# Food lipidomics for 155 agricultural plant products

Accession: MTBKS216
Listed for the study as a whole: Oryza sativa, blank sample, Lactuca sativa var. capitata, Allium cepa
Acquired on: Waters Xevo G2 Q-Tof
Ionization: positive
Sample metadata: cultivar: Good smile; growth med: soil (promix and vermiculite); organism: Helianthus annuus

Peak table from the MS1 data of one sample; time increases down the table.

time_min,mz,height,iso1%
8.86,1048.9043,7.8e2,66
8.87,149.0225,9.6e2,-
8.87,780.5492,6.1e2,-
8.87,697.4930,4.4e2,-
8.87,114.0914,3.4e2,-
8.87,391.2847,1.3e3,-
8.87,873.5881,4.7e2,-
8.87,914.8214,4.3e2,-
8.87,893.8215,3.6e2,-
8.87,576.5049,3.4e2,-
8.88,690.6108,1.1e3,-
8.88,690.6419,5.0e2,-
8.88,678.6160,3.8e2,-
8.88,241.2031,3.1e2,-
8.88,750.6347,5.7e2,-
8.88,712.6862,4.7e2,-
8.88,397.3744,3.8e2,-
8.88,905.8344,3.2e2,-
8.89,712.4924,8.1e2,-
8.89,952.8440,4.3e2,-
8.89,689.4973,3.4e2,-
8.89,879.5966,3.1e2,-
8.89,170.1284,8.0e2,-
8.89,897.7326,4.7e2,-
8.89,946.8091,4.3e2,-
8.89,758.5399,3.6e2,-
8.90,838.7764,9.3e2,-
8.90,392.2949,6.5e2,-
8.90,882.7524,5.2e2,-
8.90,713.4791,4.5e2,-
8.90,890.8204,4.4e2,-
8.90,993.8858,4.4e2,-
8.90,756.5369,4.4e2,-
8.91,688.4849,6.9e2,-
8.91,691.5129,4.8e2,-
8.93,715.5040,6.2e2,-
8.93,338.3435,4.1e2,-
8.93,118.0828,4.1e2,-
8.93,946.8432,3.8e2,-
8.93,692.5131,3.6e2,35
8.94,695.4624,4.9e2,-
8.94,128.1074,3.7e2,-
8.95,944.8413,6.5e2,-
8.95,129.1048,3.5e2,-
8.95,945.8758,3.2e2,-
8.96,893.5417,9.1e2,45
8.96,790.7205,5.2e2,-
8.96,734.6877,6.5e2,-
8.96,780.5464,5.7e2,-
8.96,537.4275,4.3e2,-
8.97,944.8577,9.3e2,-
8.97,993.8806,8.9e2,-
8.97,575.5023,5.5e2,-
8.97,169.1360,5.4e2,-
8.97,1452.0055,4.5e2,-
8.97,1068.9100,4.4e2,-
8.97,547.5064,4.4e2,-
8.97,716.5131,4.4e2,-
8.97,717.4371,4.3e2,-
8.97,872.5826,9.0e2,36
8.97,706.6449,7.6e2,-
8.97,879.6077,6.0e2,-
8.97,947.8542,5.9e2,-
8.97,710.4800,4.7e2,-
8.97,839.7806,4.7e2,-
8.97,675.5989,4.5e2,-
8.97,692.5065,4.2e2,-
8.97,948.8402,3.5e2,-
8.98,994.8611,1.4e3,-
8.98,149.9308,9.9e2,-
8.98,980.8592,5.2e2,-
8.98,698.4634,3.3e2,-
8.98,795.7081,3.1e2,-
8.98,832.7695,1.1e3,-
8.98,838.8036,5.8e2,70
8.98,736.7688,3.5e2,-
8.98,183.1493,3.2e2,-
8.98,118.0869,3.2e2,-
8.98,995.8268,3.2e2,-
8.99,943.8446,1.2e3,-
8.99,810.7790,1.0e3,-
8.99,147.9256,6.6e2,-
8.99,894.5359,5.6e2,-
8.99,881.6053,4.7e2,83
8.99,906.8304,3.8e2,-
8.99,879.6197,6.1e2,54
8.99,562.5370,4.8e2,-
8.99,1453.0298,4.7e2,-
8.99,782.5566,4.6e2,-
8.99,1367.2322,3.6e2,-
8.99,151.1217,3.3e2,-
8.99,892.5189,3.2e2,-
9.00,872.6087,4.4e2,-
9.00,327.3055,4.1e2,-
9.00,818.7675,3.5e2,-
9.00,285.2585,3.4e2,-
9.00,279.1629,3.3e2,-
9.00,395.3625,1.1e3,-
9.00,575.4926,5.3e2,-
9.00,865.7969,4.7e2,-
9.00,695.4453,4.3e2,-
9.00,756.5518,4.3e2,-
9.00,688.5089,4.2e2,-
9.00,671.4720,3.9e2,-
9.00,734.6416,3.5e2,-
9.00,852.8166,3.4e2,-
9.01,713.4890,1.1e3,-
9.01,734.6696,8.0e2,-
9.01,537.4412,7.4e2,-
9.01,966.8544,3.7e2,-
9.01,155.1193,3.6e2,-
9.02,871.5500,1.2e3,-
9.02,395.3674,1.1e3,-
9.02,1452.9998,4.7e2,38
9.02,783.5053,4.1e2,-
9.02,697.5740,3.4e2,-
9.02,183.1506,3.1e2,-
9.02,690.5041,1.4e3,-
9.02,391.2844,1.3e3,-
9.02,562.5321,6.6e2,-
9.02,944.8518,6.1e2,-
9.02,982.8556,3.2e2,-
9.02,714.5027,1.4e3,-
9.02,940.8241,1.4e3,56
9.02,929.8381,8.9e2,-
9.02,904.8454,7.8e2,-
9.02,791.7323,7.3e2,-
9.02,241.1988,4.9e2,-
9.02,410.3891,3.2e2,-
9.03,864.7971,6.6e2,-
9.03,169.1297,5.8e2,-
9.03,833.8026,4.9e2,-
9.03,778.5362,3.6e2,33
9.03,736.7469,9.4e2,-
9.03,981.8550,4.2e2,-
9.03,945.8609,3.2e2,-
9.04,1022.9019,1.4e3,-
9.04,1023.8911,1.1e3,-
9.04,940.8638,7.5e2,-
9.04,893.5515,6.9e2,76
9.04,881.6180,4.6e2,-
9.04,981.8790,3.1e2,-
9.04,940.8381,1.3e3,69
9.04,409.3813,1.0e3,-
9.04,733.6588,5.2e2,-
9.04,876.7962,4.6e2,-
9.04,697.4776,3.7e2,-
9.04,818.7700,3.7e2,-
9.04,199.1701,3.4e2,-
9.05,712.4872,9.3e2,-
9.05,149.9332,9.2e2,-
9.05,398.3902,6.4e2,-
9.05,994.8533,4.3e2,-
9.05,1064.9235,3.7e2,-
9.05,690.5118,1.3e3,-
9.05,864.8126,6.5e2,-
9.05,547.5085,4.3e2,-
9.05,871.5716,1.2e3,-
9.05,890.8189,6.2e2,-
9.05,734.6784,5.7e2,-
9.06,706.6502,8.4e2,-
9.06,693.4453,3.4e2,-
9.06,695.4629,5.9e2,-
9.06,749.7654,4.1e2,-
9.06,759.5712,3.1e2,-
9.07,1022.8874,1.3e3,-
9.07,942.8348,5.0e2,-
9.07,719.4509,4.5e2,-
9.07,714.6716,4.6e2,-
9.07,1065.9041,3.9e2,-
9.09,391.2886,1.3e3,30
9.09,190.9591,7.6e2,-
9.09,409.3859,6.9e2,-
9.09,575.5138,5.5e2,-
9.09,171.1473,5.3e2,-
9.09,716.5086,4.5e2,-
9.09,893.5270,4.3e2,-
9.09,660.6701,5.1e2,-
9.09,954.8359,4.1e2,-
9.09,953.8468,3.2e2,-
9.09,690.4910,1.1e3,-
9.09,758.5694,6.3e2,-
9.09,707.6421,5.4e2,-
9.09,933.7827,4.7e2,76
9.09,241.2011,3.3e2,-
9.10,904.8160,9.1e2,-
9.10,111.0921,6.5e2,-
9.10,713.4874,6.0e2,-
9.10,708.7240,4.5e2,-
9.10,750.7745,4.1e2,-
9.10,1044.8982,3.2e2,-
9.10,391.2807,1.3e3,-
9.10,944.8552,6.8e2,-
9.10,943.8105,4.0e2,-
9.11,970.8732,1.2e3,-
9.11,970.8576,1.2e3,-
9.11,688.4873,6.5e2,-
9.11,129.0966,5.2e2,-
9.11,737.7552,4.5e2,-
9.12,715.5177,6.0e2,-
9.12,870.8179,5.2e2,-
9.12,954.8581,3.8e2,-
9.12,392.2819,5.7e2,-
9.12,169.1349,4.1e2,-
9.12,782.5542,3.1e2,-
9.12,957.8413,3.1e2,-
9.13,190.9576,8.1e2,-
9.13,931.8416,6.3e2,-
9.13,971.8852,5.3e2,58
9.13,1022.9045,4.8e2,-
9.13,758.5593,4.4e2,-
9.13,1023.8913,4.4e2,-
9.13,890.8394,3.9e2,-
9.13,892.5368,3.4e2,-
9.13,736.7479,6.3e2,-
9.13,111.0873,3.7e2,-
9.13,129.1014,3.7e2,-
9.13,139.1259,3.8e2,-
9.13,831.7912,3.7e2,-
9.13,955.8321,3.4e2,-
9.14,690.5038,1.5e3,-
9.14,716.5274,5.2e2,-
9.14,871.8363,4.9e2,-
9.14,943.8418,3.4e2,-
9.14,719.4586,4.3e2,-
9.14,893.5631,3.6e2,-
9.15,871.5618,1.2e3,-
9.15,890.8086,6.6e2,-
9.15,894.5362,5.8e2,-
9.15,183.1492,4.2e2,-
9.15,738.6968,3.4e2,-
9.15,710.4705,3.9e2,-
9.15,673.4773,3.6e2,-
9.15,1353.3608,3.1e2,-
9.16,852.8048,5.2e2,-
9.16,1020.8503,4.9e2,-
9.16,848.7494,4.9e2,-
9.16,1049.9074,4.7e2,-
9.16,736.7652,4.5e2,-
9.16,391.2855,1.2e3,-
9.16,688.5003,7.9e2,-
9.16,409.3875,7.1e2,-
9.16,695.4660,4.9e2,-
9.16,934.7790,3.3e2,-
9.17,852.8182,6.3e2,-
9.17,978.8787,4.9e2,-
9.17,680.6516,4.8e2,-
9.17,891.8207,4.1e2,-
9.17,716.5008,3.6e2,-
9.17,170.1275,9.9e2,-
9.17,147.9346,8.2e2,-
9.17,854.8095,4.5e2,-
9.17,849.7416,4.5e2,-
9.17,167.0349,4.3e2,-
9.17,870.8059,3.8e2,-
9.17,756.5453,3.5e2,-
9.17,1049.8881,3.4e2,-
9.17,118.0850,3.2e2,-
9.18,869.8153,5.5e2,-
9.18,855.8029,4.2e2,-
9.18,125.1088,3.8e2,-
9.18,111.0953,3.4e2,-
9.18,1035.9006,6.4e2,-
9.18,169.1316,3.9e2,-
9.18,129.1008,3.8e2,-
9.19,680.6147,8.6e2,-
9.19,829.7927,5.7e2,-
9.19,756.5598,5.4e2,-
9.19,715.5002,4.0e2,-
9.19,738.7078,3.7e2,-
9.19,1062.8966,3.4e2,-
9.19,147.9312,1.1e3,-
9.19,692.5172,6.4e2,-
9.19,894.5605,4.5e2,-
9.19,1020.8389,4.2e2,-
9.20,537.4384,7.6e2,-
9.20,383.3637,6.3e2,-
9.20,758.5559,5.0e2,-
9.20,139.1245,4.2e2,-
9.20,1007.8463,3.8e2,-
9.21,871.5722,1.2e3,-
9.21,852.7877,8.2e2,-
9.21,111.0921,7.4e2,-
9.21,854.7967,5.6e2,-
9.21,853.8021,5.1e2,-
9.21,681.6365,4.7e2,-
9.21,1036.9067,4.1e2,-
9.21,1035.8764,1.5e3,-
9.21,690.5108,1.0e3,53
9.21,1007.8905,7.4e2,-
9.21,712.4874,6.5e2,-
9.21,748.6081,5.7e2,-
9.21,1083.6892,3.9e2,-
9.21,694.6581,3.6e2,-
9.21,673.4819,3.3e2,-
9.21,118.0889,3.3e2,-
9.22,383.3665,7.2e2,-
9.22,968.8547,5.7e2,-
9.22,894.5481,5.0e2,-
9.22,392.2873,4.2e2,-
9.22,873.5566,3.8e2,-
9.22,1050.8851,4.5e2,-
9.22,183.1494,4.3e2,-
9.22,1036.8875,3.9e2,-
9.22,873.5781,3.7e2,-
9.22,1020.8992,3.6e2,-
9.23,747.6037,9.2e2,-
9.23,872.5990,8.9e2,-
9.23,780.5498,6.6e2,-
9.23,610.6504,5.0e2,-
9.23,749.6219,3.9e2,-
9.23,681.6235,3.5e2,-
9.23,690.4975,1.5e3,-
9.23,967.8415,1.3e3,-
9.23,996.8720,9.2e2,-
9.23,893.5181,5.9e2,-
9.23,854.8169,3.3e2,-
9.24,1051.9106,1.4e3,-
9.24,391.2802,1.2e3,-
9.24,1022.8753,6.4e2,-
9.24,171.1479,5.0e2,-
9.24,758.5690,4.7e2,-
9.24,279.1608,4.4e2,-
9.24,129.1003,3.9e2,-
9.24,129.1030,4.0e2,-
9.24,694.6316,3.1e2,-
9.24,996.9055,1.0e3,-
9.24,1084.7256,3.8e2,-
9.24,611.6552,3.2e2,-
9.24,920.8603,3.1e2,-
9.26,692.6319,6.1e2,-
9.26,959.8037,6.0e2,65
9.26,778.5247,3.8e2,-
9.27,880.8336,5.1e2,-
9.27,893.5513,4.9e2,-
9.27,593.6116,4.0e2,-
9.27,1052.9391,3.9e2,-
9.27,782.5720,3.3e2,-
9.28,878.8137,1.4e3,71
9.28,871.5764,1.2e3,-
9.28,997.8891,7.1e2,-
9.28,695.4597,6.7e2,-
9.28,689.4910,3.4e2,-
9.28,1036.8665,3.3e2,-
9.30,830.7107,1.2e3,-
9.30,982.8740,5.6e2,60
9.30,717.5297,5.4e2,-
9.30,829.7202,3.9e2,-
9.30,241.2029,3.2e2,-
9.31,712.4824,1.4e3,-
9.31,1034.8971,7.5e2,-
9.31,690.4796,7.2e2,-
9.31,691.4897,5.3e2,-
9.31,575.5104,4.2e2,-
9.31,756.5491,3.6e2,40
9.32,872.5820,8.4e2,52
9.32,833.7243,6.3e2,-
9.32,1051.8905,4.1e2,-
9.32,758.5780,3.5e2,-
9.33,916.8226,7.1e2,-
9.33,758.5557,5.3e2,-
9.33,697.4767,4.2e2,-
9.33,720.6623,3.3e2,-
9.33,1433.0679,3.3e2,-
9.33,996.8697,1.4e3,36
9.33,917.8396,3.8e2,-
9.33,872.6384,3.6e2,-
9.33,190.9575,7.3e2,-
9.35,893.5413,9.7e2,47
9.35,946.8627,5.0e2,-
9.35,830.7232,4.5e2,-
9.35,411.3863,3.3e2,-
9.35,894.5294,6.3e2,-
9.35,673.4724,4.2e2,-
9.35,1359.2702,5.6e2,-
9.35,1349.2387,3.6e2,-
9.35,910.6536,3.3e2,-
9.35,830.6839,3.1e2,-
9.36,1331.2203,8.6e2,-
9.36,688.4814,7.8e2,-
9.36,399.3916,3.6e2,-
9.36,207.1632,3.4e2,-
9.36,1347.2631,3.3e2,-
9.36,782.5467,3.1e2,-
9.36,871.5776,1.2e3,-
9.36,682.6399,9.2e2,-
9.36,715.5111,5.2e2,-
9.36,431.3527,3.7e2,-
9.37,696.6571,1.5e3,-
9.37,860.8202,1.0e3,-
9.37,859.7961,6.9e2,-
9.37,909.6506,5.9e2,-
9.37,895.5390,3.2e2,-
9.37,118.0853,3.2e2,-
9.37,906.8191,1.5e3,-
9.37,695.4361,1.0e3,-
9.37,942.8401,8.5e2,75
9.37,562.5346,6.6e2,54
9.37,947.8701,3.9e2,-
9.37,780.5551,3.3e2,-
